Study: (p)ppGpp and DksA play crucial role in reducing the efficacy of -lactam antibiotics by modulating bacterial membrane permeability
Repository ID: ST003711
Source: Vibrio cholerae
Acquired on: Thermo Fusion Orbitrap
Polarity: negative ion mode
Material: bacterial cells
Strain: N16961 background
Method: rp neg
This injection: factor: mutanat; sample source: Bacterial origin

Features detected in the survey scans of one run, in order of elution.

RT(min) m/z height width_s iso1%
9.03 307.0186 2.7e4 28 -
9.03 286.9923 2.4e4 46 -
9.03 415.0213 2.3e4 53 -
9.03 267.0063 2.3e4 53 -
9.03 399.0261 2.2e4 55 -
9.03 348.9932 2.1e4 62 -
9.03 391.8969 1.9e4 114 -
9.03 347.0136 1.8e4 57 -
9.03 293.0026 1.6e4 37 -
9.03 397.0307 1.5e4 50 -
9.03 527.8718 1.2e4 75 -
9.03 325.9065 1.1e4 105 -
9.03 148.9496 1.1e4 128 -
9.03 507.0284 8.0e3 12 -
9.06 433.0117 3.4e4 61 -
9.06 367.0198 2.5e4 59 -
9.06 319.0186 2.3e4 37 -
9.06 221.0820 2.2e4 7 -
9.06 445.0113 2.0e4 66 -
9.06 240.9289 1.9e4 89 -
9.06 296.8905 1.5e4 69 -
9.06 236.9793 1.4e4 9 -
9.06 301.0281 8.6e3 20 -
9.09 451.0386 3.6e4 45 -
9.09 157.0117 3.2e4 126 -
9.09 350.9285 1.8e4 163 -
9.09 537.9006 1.8e4 123 -
9.09 366.9838 1.7e4 48 -
9.09 459.8843 1.4e4 91 -
9.09 91.0141 1.2e4 14 -
9.12 104.9537 3.5e4 194 -
9.12 335.0137 3.5e4 64 -
9.12 374.9067 3.5e4 96 -
9.12 312.9894 3.0e4 12 -
9.12 162.9823 3.0e4 16 -
9.12 436.9868 2.8e4 46 -
9.12 404.9806 2.4e4 43 -
9.12 342.9825 2.2e4 52 -
9.12 214.9938 2.2e4 9 -
9.12 510.8815 2.0e4 71 -
9.12 375.0258 1.6e4 32 -
9.12 427.0212 1.5e4 45 -
9.12 339.0246 1.5e4 25 -
9.12 372.9743 1.4e4 28 -
9.12 327.0077 1.4e4 25 -
9.12 321.0141 1.4e4 41 -
9.12 484.9884 1.3e4 41 -
9.12 385.0309 1.3e4 45 -
9.12 328.9039 1.2e4 131 -
9.12 551.0161 1.1e4 28 -
9.12 456.0174 1.1e4 14 -
9.15 382.9948 3.5e4 52 -
9.15 258.9812 3.5e4 25 -
9.15 389.0055 3.3e4 55 -
9.15 272.9968 3.1e4 48 -
9.15 315.0075 2.7e4 46 -
9.15 447.0273 2.4e4 57 -
9.15 292.9826 1.7e4 23 -
9.15 479.0335 1.7e4 46 -
9.15 295.0018 1.5e4 32 -
9.15 381.0355 1.4e4 37 -
9.15 94.9249 1.2e4 73 -
9.15 216.9372 1.1e4 69 -
9.15 327.0243 1.1e4 12 -
9.15 446.9910 9.5e3 37 -
9.18 465.0178 3.6e4 53 -
9.18 393.0163 2.9e4 39 -
9.18 339.0048 2.7e4 41 -
9.18 433.0480 2.5e4 39 -
9.18 299.0124 1.7e4 46 -
9.18 313.0088 1.6e4 12 -
9.18 170.9442 1.5e4 76 -
9.21 332.9981 3.8e4 66 -
9.21 313.1196 3.2e4 7 -
9.21 365.0041 2.8e4 68 -
9.21 308.9164 1.7e4 101 -
9.24 296.9779 2.8e4 14 -
9.24 407.0143 1.9e4 50 -
9.24 94.9948 1.8e4 50 -
9.24 448.9870 1.8e4 52 -
9.24 318.9985 1.8e4 37 -
9.24 330.9824 1.7e4 41 -
9.24 411.0260 1.6e4 45 -
9.24 178.9937 1.5e4 29 -
9.24 280.9860 1.4e4 14 -
9.24 249.9640 1.1e4 75 -
9.27 417.0168 3.7e4 55 -
9.27 317.0029 3.3e4 50 -
9.27 520.9104 3.2e4 100 -
9.27 463.0018 2.4e4 71 -
9.27 421.0112 2.3e4 68 -
9.27 595.0217 1.9e4 75 -
9.27 349.0088 1.8e4 36 -
9.27 465.0542 1.5e4 29 -
9.27 435.0273 1.5e4 46 -
9.27 413.0417 1.3e4 12 -
9.27 304.9826 1.3e4 12 -
9.30 302.9874 3.5e4 52 -
9.30 497.0242 3.0e4 52 -
9.30 483.0448 2.7e4 46 -
9.30 453.0175 2.4e4 50 -
9.30 429.0166 2.3e4 55 -
9.30 403.0211 2.1e4 61 -
9.30 431.0323 2.0e4 52 -
9.30 477.0170 2.0e4 66 -
9.30 424.9862 2.0e4 54 -
9.30 588.8980 2.0e4 100 -
9.30 425.0228 1.7e4 39 -
9.30 577.0308 1.6e4 68 -
9.30 511.0397 1.5e4 39 -
9.30 336.9892 1.3e4 12 -
9.30 449.0428 1.2e4 23 -
9.33 515.0144 3.5e4 55 -
9.33 547.0208 3.5e4 46 -
9.33 406.9956 3.2e4 55 -
9.33 357.0153 3.0e4 34 -
9.33 394.9945 2.8e4 46 -
9.33 310.9934 2.3e4 25 -
9.33 381.0151 2.2e4 36 -
9.33 561.0363 2.1e4 54 -
9.33 345.0148 2.0e4 21 -
9.33 312.9920 1.9e4 23 -
9.33 515.0510 1.8e4 41 -
9.33 627.0286 1.6e4 16 -
9.33 379.0197 1.6e4 53 -
9.33 559.0409 1.3e4 21 -
9.33 99.9256 1.2e4 103 -
9.35 420.9918 3.8e4 54 -
9.35 533.0051 3.7e4 57 -
9.35 411.0067 3.4e4 46 -
9.35 533.0417 3.1e4 39 -
9.35 363.0056 2.9e4 29 -
9.35 397.0103 2.9e4 55 -
9.35 290.9874 2.6e4 50 -
9.35 366.9995 2.4e4 45 -
9.35 299.9193 1.7e4 348 -
9.35 416.9807 1.3e4 36 -
9.35 497.0605 1.1e4 11 -
9.35 609.0382 1.0e4 18 -
9.38 449.0229 3.6e4 48 -
9.38 447.0073 3.6e4 52 -
9.38 468.9928 3.5e4 57 -
9.38 471.0079 2.9e4 54 -
9.38 356.9957 2.8e4 37 -
9.38 377.0039 2.7e4 45 -
9.38 392.9806 2.3e4 27 -
9.38 529.0300 2.2e4 62 -
9.38 321.2107 2.2e4 27 -
9.38 409.0104 2.1e4 46 -
9.38 467.0334 2.0e4 37 -
9.38 401.0214 2.0e4 34 -
9.38 336.9731 1.7e4 25 -
9.38 369.0154 1.6e4 37 -
9.38 368.9992 1.4e4 11 -
9.38 391.0201 1.4e4 27 -
9.38 459.0273 1.4e4 45 -
9.38 454.9776 1.3e4 16 -
9.38 383.0310 1.3e4 14 -
9.41 332.9791 2.2e4 7 -
9.44 330.9997 2.3e4 25 -
9.44 406.9762 1.8e4 39 -
9.47 362.9878 2.3e4 39 -
9.50 499.0198 3.6e4 54 -
9.50 399.0058 3.1e4 43 -
9.50 400.9855 3.1e4 48 -
9.50 364.9849 2.7e4 18 -
9.50 443.0134 2.6e4 48 -
9.50 475.0195 2.5e4 43 -
9.50 384.9902 2.3e4 45 -
9.50 547.0574 1.8e4 39 -
9.50 498.9839 1.5e4 36 -
9.50 146.9232 1.2e4 12 -
9.53 432.9916 3.8e4 50 -
9.53 565.0114 3.3e4 57 -
9.53 428.9973 2.9e4 46 -
9.53 380.9962 2.9e4 27 -
9.53 439.0191 2.5e4 41 -
9.53 461.0039 2.4e4 46 -
9.53 513.0353 2.2e4 48 -
9.53 485.0240 2.2e4 59 -
9.53 486.9836 2.2e4 59 -
9.53 457.0291 1.7e4 29 -
9.53 413.0214 1.6e4 25 -
9.53 627.0273 1.6e4 45 -
9.53 541.0301 1.5e4 41 -
9.53 495.0449 1.5e4 27 -
9.53 543.0459 1.5e4 36 -
9.56 419.0124 3.5e4 32 -
9.56 579.0270 2.9e4 45 -
9.56 456.9914 2.8e4 52 -
9.56 368.9793 2.6e4 50 -
9.56 481.0290 2.6e4 52 -
9.56 479.0135 2.5e4 55 -
9.56 480.9926 2.3e4 68 -
9.56 395.0136 2.0e4 71 -
9.56 645.0182 2.0e4 59 -
9.56 160.8419 2.0e4 43 -
9.56 473.0229 1.9e4 16 -
9.56 441.0163 1.6e4 39 -
9.56 421.0282 1.5e4 23 -
